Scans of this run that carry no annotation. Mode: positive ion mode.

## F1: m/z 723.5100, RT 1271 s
664.4780	100
625.4725	98
599.6422	84
705.5889	54
663.4688	36
183.9994	33
706.6021	32
598.5535	24
185.0377	15
186.0692	12
603.6528	12
680.3990	9
665.3015	8
608.4664	7
714.6871	7
383.3512	6
523.4926	6
593.4307	6
187.2354	6
679.5634	6
696.7495	5
577.5106	5
563.1320	5
535.3311	5
687.1354	4
623.3530	4
635.6165	4
581.5192	4

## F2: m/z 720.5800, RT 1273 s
184.0967	100
185.0705	28
186.0639	15
479.4344	5
480.4229	4

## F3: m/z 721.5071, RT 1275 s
184.0737	100
185.0772	26
186.0781	12

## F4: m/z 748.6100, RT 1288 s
184.0999	100
185.0512	19
186.0455	4

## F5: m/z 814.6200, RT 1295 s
184.0276	100
771.5928	24
185.0626	18
367.2071	3

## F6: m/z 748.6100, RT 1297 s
184.0438	100
185.0601	24
748.6168	10
186.0540	7

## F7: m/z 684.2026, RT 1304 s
341.0186	100
359.0291	87
355.0709	72
221.0849	45
429.0894	42
149.0452	32
225.0435	29
266.2848	29
285.0102	19
281.0516	17
400.9855	17
239.0955	17
299.0623	15
266.9998	8
475.0043	8
223.0641	7
207.0328	7
292.3008	7
147.0659	6
418.9960	5
167.0557	5
415.0378	4
295.1036	3
324.9876	3

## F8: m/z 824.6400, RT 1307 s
184.0204	100
765.5771	50
185.0712	22
764.5081	18
681.8232	13
186.0431	8
781.6179	7
641.5454	5
682.5993	5
506.3541	4

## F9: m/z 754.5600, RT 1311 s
393.3116	100
392.3229	75
394.3035	56
736.6352	40
362.3110	23
363.2942	15
361.2897	14
735.6570	12

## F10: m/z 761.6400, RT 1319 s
184.0988	100
185.0772	25
743.7751	17
186.0945	9

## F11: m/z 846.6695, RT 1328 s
184.0734	100
787.5626	13
146.9818	12
476.7193	7
543.4753	5
399.8885	5
501.6984	5
287.8679	5
631.6144	5
459.5051	5
220.9053	5
342.0252	5
109.1459	5
131.0547	5

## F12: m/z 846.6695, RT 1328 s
788.7121	100
787.6235	36
661.7049	20
816.2657	5
184.1349	3

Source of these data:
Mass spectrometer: LTQ Velos ETD
Run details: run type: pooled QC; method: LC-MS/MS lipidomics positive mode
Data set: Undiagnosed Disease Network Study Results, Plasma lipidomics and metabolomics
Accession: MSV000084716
